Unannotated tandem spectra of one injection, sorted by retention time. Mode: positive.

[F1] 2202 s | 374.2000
223.1481 198
225.1638 165
235.1481 563
239.1430 264
253.1225 225
253.1586 999
254.1620 263
281.1536 592
282.1570 171
285.1849 449
286.1890 166
295.1692 907
296.1727 337
313.1797 733
314.1835 280
323.1641 190
327.0862 189
327.1954 232
345.2060 165
355.0812 555
355.1902 326
356.0846 210

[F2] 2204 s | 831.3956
223.0599 199
223.1480 90
227.1066 105
235.1480 217
239.1429 99
253.1224 111
253.1586 375
281.1534 455
285.1847 418
295.1691 755
305.1535 157
313.1796 372
323.1640 311
327.1954 172
335.1486 138
341.1746 179
345.2058 503
355.1901 189
413.1955 193
423.1799 209
441.1906 533
459.2011 999

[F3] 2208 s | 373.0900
195.1170 120
209.1325 100
223.1481 175
225.1638 141
235.1481 539
239.1430 260
251.1430 93
253.1225 227
253.1586 999
255.1379 150
277.1588 106
281.1536 613
285.1848 446
295.1692 956
299.1641 115
313.1797 776
323.1642 182
327.1955 232
345.2061 173
355.0813 158
355.1903 351
373.0918 251

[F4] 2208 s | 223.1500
149.0234 999
150.0267 42
177.0547 453
181.1012 42
223.1481 846

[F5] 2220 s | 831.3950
223.0602 243
223.1481 78
227.1069 88
235.1480 196
239.1432 98
253.1224 106
253.1587 365
281.1536 496
285.1848 352
295.1693 719
305.1536 172
313.1798 405
323.1641 291
327.1954 174
335.1486 148
341.1747 191
345.2060 485
355.1903 215
413.1959 173
423.1802 245
441.1909 426
459.2014 999

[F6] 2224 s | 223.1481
149.0234 534
177.0547 239
181.1013 44
223.1481 999

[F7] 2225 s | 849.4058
125.0599 64
211.1118 74
223.0601 206
227.1067 86
281.1536 92
285.1850 87
295.1692 114
305.1537 142
313.0705 66
313.1798 87
323.1641 206
327.1954 256
329.2110 239
335.1487 140
341.1749 132
345.2060 257
395.1841 79
413.1953 195
423.1802 219
441.1909 434
459.2013 999
460.2046 78

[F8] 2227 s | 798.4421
223.1481 69
235.1479 110
239.1428 51
251.1429 56
253.1221 57
253.1585 251
271.1690 68
281.1534 645
283.1691 46
285.1846 293
295.1690 737
297.1483 64
299.1641 103
313.1795 709
323.1640 111
327.1952 290
337.1794 92
341.1745 160
345.2057 999
355.1900 505
373.2007 201

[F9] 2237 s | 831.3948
223.0602 215
227.1064 94
235.1480 177
239.1430 95
253.1586 326
271.1691 98
281.1536 580
285.1849 291
295.1692 592
305.1536 156
313.1797 327
323.1642 281
327.1955 211
335.1486 150
341.1746 178
345.2059 459
355.1901 202
395.1841 94
413.1955 161
423.1801 249
441.1907 498
459.2013 999

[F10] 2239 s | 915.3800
211.1118 60
223.0601 180
227.1066 68
241.0706 47
245.1173 46
305.1536 110
321.1488 42
323.1642 142
331.1179 41
335.1486 105
341.1750 83
413.1957 132
423.1801 181
441.1908 392
457.1857 93
458.1891 77
459.2012 999
460.2049 59

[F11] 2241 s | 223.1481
149.0233 999
177.0547 530
200.9723 59
223.1481 833

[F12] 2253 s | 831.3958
223.0601 175
241.1225 110
253.1589 175
281.1538 214
285.1851 156
293.1537 182
295.1694 315
296.1728 166
313.1798 170
313.2162 660
321.1486 420
339.1593 240
345.2062 182
346.2097 105
359.1481 340
393.1695 105
411.1804 161
421.1646 145
439.1754 559
457.1859 999
458.1899 109
459.2014 192

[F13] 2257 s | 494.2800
59.0612 40
173.1325 112
191.1067 59
215.1431 159
233.1535 999
279.1378 148
321.1483 93
321.1846 45
339.1588 64
349.1436 106
363.1953 169
367.1548 43
367.1900 44
381.2059 255
391.1902 215
409.2009 206
423.2164 145
427.2115 140
441.2270 86

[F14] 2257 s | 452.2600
175.1231 52
233.1536 258
241.1797 999
325.1434 51
341.2111 58
349.1798 57
367.1904 108
385.2008 149
403.2116 47

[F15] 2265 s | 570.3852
89.0603 135
133.0860 135
227.1641 999
271.1903 203

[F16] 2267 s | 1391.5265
457.1854 110
458.1889 122
459.1977 149
460.2037 94
479.1673 999
497.1779 111

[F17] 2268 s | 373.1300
141.0546 196
223.1480 186
235.1479 509
239.1428 353
253.1224 187
253.1585 999
257.0442 663
271.0598 750
271.1691 178
281.1534 849
285.0391 498
285.1847 341
295.1690 873
299.1639 248
313.1795 754
317.0653 329
323.1638 208
327.1952 292
341.1744 160
345.2057 160
355.0812 161
355.1900 357

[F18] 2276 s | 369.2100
223.1480 175
249.1636 488
253.1584 166
263.1429 137
263.1792 124
267.1380 133
267.1741 572
279.1378 171
281.1534 237
281.1897 129
285.0391 509
291.1741 410
295.1690 172
299.0548 151
309.1846 995
311.0547 761
313.1795 131
337.1795 357
341.2108 626
351.0862 260
351.1952 269
369.2054 999

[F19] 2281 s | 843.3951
209.1323 86
223.1480 75
239.1428 124
239.1792 182
249.1636 294
251.1428 61
267.1375 67
267.1741 999
268.1775 56
281.1535 60
291.1741 66
295.1690 942
296.1725 77
299.2003 545
309.1846 637
313.1791 54
327.1952 497
337.1794 352
341.2108 201
355.1901 234
359.2213 304
369.2057 285

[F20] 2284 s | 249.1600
118.0780 211
133.1013 39
150.0676 66
160.1247 102
161.0598 55
161.0961 911
176.1196 185
193.1012 49
207.1168 81
221.0961 40
249.1637 999

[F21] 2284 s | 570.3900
86.0975 46
89.0602 146
133.0860 151
136.0757 59
177.1122 42
227.1642 418
227.1753 55
249.1596 68
271.1902 999
277.1545 163
299.1388 44
315.2165 155
327.1337 104
359.2426 125
390.2385 52
403.2687 62
440.2173 46
535.3478 58

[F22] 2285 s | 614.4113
89.0602 209
133.0860 198
177.1122 53
227.1641 395
271.1902 999
315.2165 175
359.2426 146
403.2690 62

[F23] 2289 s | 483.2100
89.0602 71
133.0860 63
177.0911 57
178.0499 454
207.1016 47
221.0559 99
221.0807 354
227.1641 220
239.1489 42
271.1902 999
272.1936 210
315.2165 99
321.1120 58
339.1225 67
354.1335 44
355.1175 56
359.2427 63
423.1800 96
447.2953 103
483.2131 79

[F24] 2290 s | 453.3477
175.1230 56
241.1797 350
242.1831 81
297.1849 18
386.1233 50
453.3473 999

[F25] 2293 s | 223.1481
149.0233 999
177.0546 543
200.9724 56
223.1480 474

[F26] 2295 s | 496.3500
241.1797 574
283.0600 208
312.0864 999
313.0899 79
355.1368 41
368.1492 49
380.1492 58

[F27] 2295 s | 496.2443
241.1796 552
283.0598 208
312.0863 999
313.0897 51
355.1367 48
368.1491 54
380.1490 57

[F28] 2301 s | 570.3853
89.0603 203
133.0860 199
177.1121 56
183.1381 98
227.1641 689
271.1902 999
277.1549 76
315.2166 144
327.1338 45
359.2426 115
403.2691 60
535.3480 58

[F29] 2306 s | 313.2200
91.0547 999
149.0233 505
183.1169 70
203.1066 105
211.1481 101
215.1066 135
229.1222 144
235.1481 109
239.1429 342
239.1792 219
249.1636 291
253.1224 100
253.1586 359
253.1949 156
267.1742 349
281.1535 112
283.0599 231
284.0633 97
285.1847 229
295.0600 199
295.1691 378
313.2161 294

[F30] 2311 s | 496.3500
241.1796 381
283.0598 212
312.0862 999
313.0896 70
355.1366 60
368.1490 48
380.1489 62

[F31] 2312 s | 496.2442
241.1797 367
283.0599 201
299.0742 43
312.0864 999
313.0898 50
355.1367 63
368.1491 53
380.1490 55

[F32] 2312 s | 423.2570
239.1429 170
239.1792 176
249.1636 241
267.1741 772
268.1775 243
281.1897 160
285.1846 363
286.1881 109
295.1690 999
296.1724 334
299.2004 190
309.1846 384
310.1880 139
327.1952 281
337.1795 109
341.2108 462
342.2142 177
351.1951 340
352.1986 131
359.2213 146
369.2057 306
370.2092 127

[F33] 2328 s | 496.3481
89.0603 40
133.0861 42
241.1797 999
283.0601 131
312.0865 653
313.0900 44
355.1369 56

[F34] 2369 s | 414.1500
179.0339 60
236.0552 999
283.0599 151
312.0864 246
358.0919 63
369.2034 384
370.2068 139
395.1833 55
414.1546 43

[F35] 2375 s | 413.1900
179.0339 47
227.1067 69
236.0553 939
245.1172 55
283.0601 130
312.0866 232
358.0920 65
369.2036 999
370.2072 59
395.1834 178
413.1940 304

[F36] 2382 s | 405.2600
211.1480 245
225.1637 170
239.1793 182
243.1743 154
255.1743 159
267.1741 390
269.1898 159
285.1848 278
299.2003 999
301.2160 377
309.1847 534
309.2210 467
311.2003 166
327.1953 920
327.2313 559
329.2108 169
341.2109 759
343.2266 354
345.2419 193
359.2213 179
369.2421 151
373.2007 172

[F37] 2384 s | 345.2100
173.1326 54
175.1483 96
209.1326 264
211.1482 144
223.1482 76
225.1638 165
235.1482 49
239.1796 66
253.1587 306
267.1744 96
271.1693 138
281.1900 92
283.1693 71
285.1849 999
286.1891 77
295.1693 67
299.2006 273
301.2163 149
309.1849 110
313.1797 94
327.1955 400
345.2061 254

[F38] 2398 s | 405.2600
211.1482 255
225.1638 127
237.1637 122
239.1794 192
255.1744 119
267.1743 434
269.1899 174
285.1849 249
299.2005 999
301.2162 355
309.1849 575
309.2212 341
311.2005 248
327.1955 911
327.2314 384
329.2111 187
341.2111 742
343.2267 339
345.2064 130
345.2419 123
359.2217 165
373.2010 151

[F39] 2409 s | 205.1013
57.0707 82
149.0232 850
149.0596 40
205.1010 999

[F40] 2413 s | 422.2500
175.0753 374
179.0338 112
219.0650 519
221.0807 142
255.1952 999
267.1741 280
285.1847 134
295.1690 258
298.0708 289
299.2004 366
301.2159 198
307.0964 139
309.1846 340
327.1952 379
329.2109 113
335.0910 438
336.0945 166
341.2108 307
343.2264 226
353.1018 97
354.1333 176
359.2212 158

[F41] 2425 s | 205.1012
57.0707 49
149.0233 498
150.0266 20
203.0857 20
205.1011 999

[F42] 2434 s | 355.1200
179.0339 147
206.1175 82
225.1273 67
239.1429 49
249.1637 98
253.1586 51
267.1743 166
267.2105 62
281.1536 51
283.0599 999
295.0600 121
295.1692 355
295.2053 136
299.0552 46
300.0864 515
309.1847 52
311.1278 50
313.0705 68
337.1071 164
337.1795 106
355.1177 55

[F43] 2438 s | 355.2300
179.0338 311
206.1174 88
225.1272 69
239.1428 53
249.1637 77
267.1741 144
267.2104 65
281.1533 62
283.0598 999
293.1172 48
295.0599 227
295.1691 336
295.2051 163
299.0549 47
300.0864 534
309.1118 71
309.1844 50
311.1275 97
313.0703 156
337.1068 327
337.1795 100
355.2259 140

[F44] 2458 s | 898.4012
69.0706 101
179.0339 176
311.1276 57
313.0705 205
337.1069 141
355.1174 999
356.1208 75

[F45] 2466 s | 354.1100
151.0389 56
175.0753 297
177.0910 55
179.0338 999
219.0650 409
220.0684 65
221.0443 88
267.0649 76
269.0806 55
281.1170 53
291.1013 100
293.1169 141
295.0598 705
307.0962 176
308.0999 44
309.1118 246
311.1274 303
313.0703 519
319.0962 122
335.0910 360
336.0944 116
337.1066 884

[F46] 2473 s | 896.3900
69.0706 141
175.0754 152
179.0339 210
219.0651 255
311.1277 49
313.0704 204
335.0911 228
337.1068 143
353.1017 979
354.1052 126
355.1173 999
356.1208 78

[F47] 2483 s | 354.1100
175.0754 728
176.0786 106
179.0339 831
201.0545 66
219.0651 999
220.0685 163
221.0444 68
267.0650 56
279.1016 55
281.1171 85
291.1013 85
293.1170 99
295.0599 513
307.0963 441
308.0997 116
309.1121 254
311.1276 210
313.0704 370
319.0964 95
335.0911 892
336.0945 300
337.1068 635

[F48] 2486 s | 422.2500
69.0706 108
175.0753 812
176.0786 150
179.0338 211
201.0544 98
219.0650 999
220.0684 196
255.1953 44
281.1171 53
307.0962 311
308.0996 107
309.1122 99
335.0910 900
336.0943 341
341.2108 117
343.2266 68
353.1016 203
354.1050 78

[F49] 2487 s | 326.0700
98.9846 27
279.0651 27
281.0435 29
297.0756 40
307.0599 34
310.0468 238
311.0504 49
326.0735 999

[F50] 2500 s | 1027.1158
688.0297 332
702.0452 901
703.0507 999
704.0550 87

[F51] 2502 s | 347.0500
211.1481 162
213.1637 65
227.1794 89
237.1638 106
254.1622 55
255.1745 219
260.0290 58
269.1901 54
271.1694 64
272.1732 68
273.1850 305
278.0398 152
285.1849 189
286.1885 147
287.2007 436
297.1850 283
301.2164 90
311.2007 115
315.1956 474
328.1984 57
329.2112 999
347.0527 308

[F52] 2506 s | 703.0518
89.0603 244
133.0860 216
177.1122 58
253.2161 105
269.2111 206
270.2146 178
271.2158 103
315.1955 560
316.1986 93
325.0705 75
327.2315 42
359.2213 42
659.0266 97
674.0485 42
688.0297 999
689.0318 73
703.0505 971

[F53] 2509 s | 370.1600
267.1743 39
283.0600 201
295.1693 56
311.0549 81
314.1021 583
315.1053 24
325.1069 40
329.2108 25
353.1018 80
370.1647 999

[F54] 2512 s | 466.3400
89.0603 84
133.0861 99
195.1228 97
255.1955 710
271.1906 47
299.2217 999
310.0711 70
315.1957 44
338.0659 85
343.2480 128
387.2741 84
398.1600 129
399.1827 42
431.3004 321

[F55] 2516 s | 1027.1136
688.0298 320
702.0453 870
703.0506 999
704.0547 119

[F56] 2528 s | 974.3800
325.0706 492
326.0739 109
384.1213 66
398.1371 60
409.1532 424
423.1688 296
427.1637 85
437.1479 95
451.1640 63
466.1747 191
480.1906 234
494.2059 123
508.1857 543
510.1647 537
522.2011 362
533.2789 71
561.2732 81
622.3258 74
632.3105 93
649.3245 61
650.3209 999
651.3240 85

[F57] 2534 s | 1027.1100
688.0297 312
702.0452 961
703.0506 999
704.0544 84

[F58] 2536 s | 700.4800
89.0603 149
133.0860 141
269.2111 999

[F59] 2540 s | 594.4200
89.0603 103
133.0860 99
259.2057 50
269.2111 110
277.2162 108
295.2268 102
321.2423 382
339.2528 999
340.2563 48

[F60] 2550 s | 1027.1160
688.0294 319
702.0451 904
703.0505 999
704.0546 89

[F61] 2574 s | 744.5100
89.0603 370
133.0860 348
177.1122 92
184.0734 657
269.2111 999
313.2372 673
357.2635 152
401.2899 116
445.3165 53

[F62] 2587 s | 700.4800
89.0603 398
133.0860 372
177.1122 109
225.1232 53
269.2110 999
313.2371 927
357.2633 196
401.2896 155
445.3157 62

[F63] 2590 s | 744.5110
89.0603 439
133.0860 401
171.1380 89
177.1122 117
184.0734 716
269.2110 999
270.2144 46
313.2372 886
357.2634 175
401.2897 140
445.3163 62

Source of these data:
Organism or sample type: Aspergillus nidulans
MS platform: Q Exactive
Preparation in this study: Organic solvent extracts of fungal cultures analysed by LC-MS/MS on a Q Exactive.
Genotype: wild type
Extract: organic solvent extract
Strain: FGSC A4
Data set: Effect of HDAC inhibition on metabolome of Aspergillus nidulans and discovery of many aspercryptins
Tags: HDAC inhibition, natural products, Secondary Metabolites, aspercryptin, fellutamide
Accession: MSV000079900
